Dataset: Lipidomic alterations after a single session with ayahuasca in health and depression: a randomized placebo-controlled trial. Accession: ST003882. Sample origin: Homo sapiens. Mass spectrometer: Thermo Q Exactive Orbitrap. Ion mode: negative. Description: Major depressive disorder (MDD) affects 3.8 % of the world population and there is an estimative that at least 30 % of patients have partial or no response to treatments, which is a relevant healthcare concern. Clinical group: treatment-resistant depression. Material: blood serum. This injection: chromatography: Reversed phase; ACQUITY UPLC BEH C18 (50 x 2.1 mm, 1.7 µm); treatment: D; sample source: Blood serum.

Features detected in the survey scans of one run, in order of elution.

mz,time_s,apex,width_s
272.894,3,9.7e4,4
252.884,4,3.4e5,10
330.902,5,1.0e5,9
217.035,5,1.0e5,11
241.072,5,9.6e4,9
379.055,6,1.2e5,10
201.040,7,1.3e5,18
199.061,7,1.1e5,6
271.192,7,1.1e5,9
549.096,7,1.0e5,6
272.922,7,1.0e5,7
432.988,7,9.8e4,4
163.061,7,9.7e4,7
339.327,7,9.7e4,4
175.098,7,8.4e4,7
485.134,8,5.1e5,11
174.937,8,3.9e5,5
210.939,8,3.6e5,6
418.908,8,2.7e5,6
216.830,8,1.6e5,14
330.842,8,1.5e5,6
329.959,8,1.3e5,6
253.914,8,1.3e5,4
325.311,8,1.2e5,4
340.930,8,4.2e5,5
191.020,8,3.7e5,8
223.798,8,3.1e5,40
163.025,8,3.0e5,7
262.953,8,2.0e5,4
252.924,8,1.6e5,12
504.857,8,1.5e5,9
159.102,8,9.1e4,3
371.171,8,8.6e4,7
132.900,9,3.8e5,12
216.854,9,3.8e5,8
234.914,9,1.3e5,16
290.894,9,1.1e5,6
249.061,9,1.1e5,9
271.925,9,1.0e5,5
213.077,9,1.0e5,6
137.892,10,3.0e5,11
161.914,10,1.6e5,14
641.088,10,9.8e4,7
125.900,10,3.4e5,12
131.035,10,1.2e5,21
158.939,11,2.2e5,15
176.895,11,1.7e5,9
312.731,11,1.4e5,21
370.923,11,1.1e5,8
168.030,11,1.0e5,7
196.910,12,3.4e5,12
194.897,12,1.7e5,11
429.837,12,1.3e5,20
373.187,12,1.1e5,4
205.867,12,8.7e4,4
270.889,13,3.3e5,11
118.927,13,2.6e5,11
250.935,13,1.2e5,11
334.863,13,1.2e5,15
348.866,13,1.0e5,4
375.165,13,9.5e4,5
368.871,14,2.3e5,11
286.899,14,1.4e5,9
506.815,14,1.3e5,15
412.840,14,1.3e5,13
388.879,14,1.1e5,17
455.911,14,1.1e5,6
369.882,14,1.0e5,4
203.093,14,9.0e4,20
286.895,15,2.3e5,17
261.061,15,9.3e4,11
235.928,15,8.7e4,7
428.838,15,3.5e5,18
255.087,15,1.1e5,6
241.057,15,9.3e4,10
127.076,15,9.3e4,10
450.843,16,1.8e5,21
345.156,16,1.4e5,17
218.963,16,1.3e5,9
159.102,16,1.1e5,4
314.729,16,1.1e5,13
143.035,16,1.0e5,11
329.959,17,1.9e5,26
425.856,17,1.8e5,18
165.041,17,9.8e4,26
123.056,17,9.6e4,7
503.030,17,8.4e4,25
286.928,17,2.1e5,14
232.937,17,1.7e5,15
286.926,17,1.7e5,16
432.988,17,1.6e5,21
431.991,17,1.2e5,17
350.872,17,1.2e5,19
427.853,17,1.1e5,20
227.093,17,1.0e5,24
333.155,17,9.6e4,4
467.287,17,8.8e4,8
210.939,18,2.8e5,7
521.843,18,2.1e5,18
408.933,18,1.8e5,21
232.912,18,1.7e5,8
446.847,18,1.2e5,11
347.171,18,1.1e5,13
312.906,18,1.0e5,27
433.832,18,1.0e5,5
253.144,18,9.7e4,7
502.833,19,2.0e5,16
271.228,19,1.2e5,28
600.819,19,1.1e5,17
310.892,19,9.6e4,19
357.192,19,8.6e4,13
125.900,20,2.6e5,8
145.087,20,8.5e4,7
467.305,20,1.5e5,11
294.896,20,1.3e5,24
113.061,20,1.2e5,15
511.809,20,1.1e5,19
247.082,20,1.0e5,7
219.007,20,9.2e4,9
254.949,20,9.2e4,3
436.928,20,8.7e4,4
347.878,21,5.1e5,19
159.103,21,1.1e5,10
203.023,21,1.0e5,9
503.833,21,8.7e4,6
358.951,22,3.2e5,24
316.925,22,1.4e5,28
353.857,22,1.3e5,25
331.176,22,1.0e5,10
490.851,23,3.8e5,14
522.840,23,3.5e5,19
598.820,23,1.8e5,17
172.965,23,1.3e5,15
316.886,23,1.3e5,16
504.830,23,1.2e5,18
375.165,23,1.2e5,6
168.030,23,1.0e5,10
111.020,23,8.4e4,9
335.896,23,5.0e5,19
237.950,23,2.6e5,17
492.848,23,1.9e5,17
199.053,23,1.1e5,34
808.646,23,9.5e4,10
236.953,24,4.0e5,22
426.853,24,3.3e5,19
349.875,24,2.1e5,19
313.899,24,2.1e5,26
550.860,24,1.3e5,20
232.913,24,1.2e5,7
470.828,24,1.1e5,22
406.936,25,3.8e5,22
378.941,25,1.5e5,16
523.840,25,1.1e5,4
175.097,25,9.7e4,28
229.072,25,8.9e4,4
360.948,25,1.7e5,22
283.191,25,1.1e5,15
690.710,25,9.8e4,12
298.966,25,8.6e4,20
315.935,26,1.8e5,16
568.828,26,1.3e5,17
689.712,26,1.1e5,19
354.854,26,1.1e5,4
285.207,26,9.8e4,9
472.841,26,9.6e4,15
231.051,26,9.5e4,9
472.882,26,9.2e4,11
632.771,26,8.6e4,8
490.801,27,2.5e5,17
449.846,27,2.4e5,22
394.863,27,1.5e5,18
275.971,27,1.4e5,27
370.923,27,9.2e4,17
509.812,28,3.9e5,24
552.766,28,1.8e5,18
435.861,28,1.5e5,25
494.828,28,1.5e5,30
405.286,28,1.5e5,25
766.690,28,1.3e5,20
433.832,28,9.3e4,4
550.769,28,5.2e5,18
628.746,28,4.6e5,17
510.810,28,3.3e5,19
547.863,28,2.9e5,12
375.894,28,2.9e5,22
125.900,28,2.4e5,5
572.805,28,2.4e5,30
376.944,28,2.3e5,18
688.713,28,2.3e5,19
610.789,28,1.6e5,21
413.824,28,1.3e5,20
218.963,28,1.3e5,11
172.965,28,1.3e5,12
529.852,28,1.3e5,13
122.033,28,9.8e4,23
241.181,28,9.0e4,27
451.875,29,3.1e5,14
491.851,29,9.6e4,4
241.057,29,9.5e4,9
491.801,29,9.1e4,5
177.040,30,9.5e4,13
296.920,31,1.0e5,17
188.898,31,3.4e5,18
625.840,31,1.2e5,10
125.900,32,2.1e5,12
471.882,32,1.8e5,15
433.955,33,2.2e5,15
230.935,33,1.8e5,16
293.945,33,1.7e5,20
172.966,33,1.2e5,13
150.989,33,9.0e4,21
394.903,33,1.2e5,15
190.895,34,2.4e5,17
458.010,34,1.8e5,16
451.292,34,1.5e5,35
452.072,34,1.3e5,18
141.009,35,1.3e5,25
307.993,35,4.8e5,15
546.259,35,3.0e5,13
489.247,35,1.4e5,19
253.217,35,1.1e5,9
385.970,36,2.4e5,18
356.977,36,1.8e5,17
357.974,36,1.2e5,12
470.261,36,8.4e4,12
130.992,37,3.5e5,12
654.808,37,1.3e5,10
530.049,37,8.4e4,9
376.891,38,1.3e5,22
436.858,38,1.4e5,5
256.958,38,1.0e5,9
696.771,38,9.9e4,4
617.737,39,4.4e5,5
474.854,39,1.8e5,13
114.936,39,1.4e5,37
661.253,39,1.1e5,5
512.838,40,1.8e5,30
125.043,40,1.2e5,17
148.970,41,2.1e5,6
132.923,41,9.3e4,4
209.969,41,4.9e5,13
396.931,41,2.9e5,9
414.887,41,2.7e5,11
125.900,41,2.1e5,9
336.909,41,1.7e5,6
332.884,41,1.3e5,20
159.976,41,1.2e5,5
143.991,41,1.1e5,9
314.873,41,1.0e5,18
147.963,41,1.0e5,7
534.820,41,1.0e5,17
194.940,41,9.1e4,12
297.008,41,8.9e4,19
336.964,42,2.3e5,7
276.943,42,1.4e5,7
255.960,42,1.2e5,12
100.934,42,1.1e5,5
381.009,42,9.9e4,10
116.921,42,9.4e4,3
140.913,43,2.7e5,10
142.910,43,2.1e5,14
290.883,43,1.5e5,2
387.026,43,1.1e5,4
192.947,44,2.3e5,4
123.056,44,8.3e4,3
195.003,44,4.4e5,3
297.000,44,3.3e5,4
165.005,44,3.2e5,5
173.009,44,3.0e5,4
212.002,44,2.2e5,4
386.715,44,1.1e5,3
341.160,44,9.7e4,4
297.171,44,9.1e4,3
252.884,45,5.2e5,4
188.986,45,5.2e5,4
230.013,45,3.6e5,4
144.962,45,3.2e5,3
188.006,45,2.7e5,3
115.004,45,2.7e5,4
197.808,45,2.4e5,3
191.020,45,2.3e5,3
153.869,45,2.2e5,3
194.927,45,2.1e5,3
162.839,45,2.0e5,3
201.077,45,2.0e5,13
376.790,45,1.9e5,4
133.992,45,1.5e5,5
792.531,45,1.4e5,5
229.108,45,1.4e5,7
272.795,45,1.3e5,3
189.077,45,1.3e5,5
159.030,45,1.3e5,3
201.040,45,1.2e5,3
436.746,45,1.2e5,3
253.145,45,1.0e5,24
131.035,46,5.2e5,5
192.958,46,5.2e5,5
156.916,46,5.0e5,3
268.801,46,4.6e5,4
201.113,46,4.6e5,6
150.887,46,4.2e5,4
171.832,46,4.1e5,5
165.019,46,4.1e5,6
270.798,46,4.0e5,4
245.049,46,4.0e5,4
152.884,46,3.9e5,4
226.018,46,3.7e5,4
132.954,46,3.6e5,3
212.877,46,3.4e5,3
173.045,46,3.4e5,4
245.103,46,3.4e5,4
294.815,46,3.3e5,3
266.804,46,3.2e5,3
189.040,46,3.0e5,3
260.873,46,2.8e5,5
181.000,46,2.6e5,4
437.145,46,2.5e5,3
318.832,46,2.5e5,3
243.087,46,2.5e5,4
223.007,46,2.4e5,3
227.093,46,2.1e5,5
214.874,46,2.1e5,3
281.974,46,2.0e5,6
194.956,46,1.9e5,5
199.061,46,1.9e5,3
352.773,46,1.9e5,4
244.965,46,1.7e5,4
217.108,46,1.7e5,6
385.150,46,1.7e5,3
178.898,46,1.6e5,4
468.690,46,1.6e5,3
175.061,46,1.6e5,4
326.759,46,1.5e5,3
552.663,46,1.5e5,3
567.208,46,1.5e5,3
328.757,46,1.4e5,3
162.842,46,1.4e5,3
354.770,46,1.4e5,3
350.776,46,1.4e5,4
217.072,46,1.4e5,4
528.646,46,1.3e5,4
287.114,46,1.3e5,6
255.124,46,1.1e5,28
697.271,46,1.1e5,8
412.729,46,1.0e5,3
357.007,46,9.2e4,4
199.007,46,8.5e4,3
176.901,46,4.8e5,6
256.919,46,4.6e5,5
367.158,46,4.3e5,4
292.818,46,3.9e5,4
425.053,46,3.1e5,6
220.941,46,3.0e5,4
259.028,46,3.0e5,4
263.104,46,2.9e5,3
182.032,46,2.4e5,4
231.087,46,2.2e5,7
351.122,46,2.2e5,4
107.050,46,2.1e5,3
178.051,46,2.1e5,4
257.103,46,2.0e5,6
222.938,46,2.0e5,4
173.082,46,1.9e5,9
410.732,46,1.7e5,3
259.119,46,1.6e5,6
355.035,46,1.5e5,3
438.949,46,1.4e5,3
273.098,46,1.4e5,6
229.072,46,1.3e5,4
241.119,46,1.3e5,3
229.144,46,1.3e5,9
219.087,46,1.3e5,4
285.207,46,1.3e5,10
323.021,46,1.3e5,5
470.687,46,1.2e5,3
241.144,46,1.1e5,34
173.829,46,1.0e5,3
197.082,46,1.0e5,6
257.176,46,1.0e5,8
443.243,46,9.0e4,6
290.906,47,5.2e5,3
171.066,47,4.9e5,4
178.963,47,4.7e5,8
315.145,47,4.0e5,4
336.893,47,3.3e5,6
369.174,47,2.8e5,4
181.051,47,2.3e5,4
230.916,47,2.2e5,6
445.208,47,2.1e5,5
198.975,47,2.0e5,4
269.901,47,1.9e5,4
519.240,47,1.8e5,6
397.205,47,1.6e5,4
141.092,47,1.5e5,15
125.900,47,1.5e5,7
243.160,47,1.4e5,7
245.066,47,1.3e5,4
258.904,47,1.3e5,6
575.270,47,1.3e5,4
301.129,47,1.1e5,8
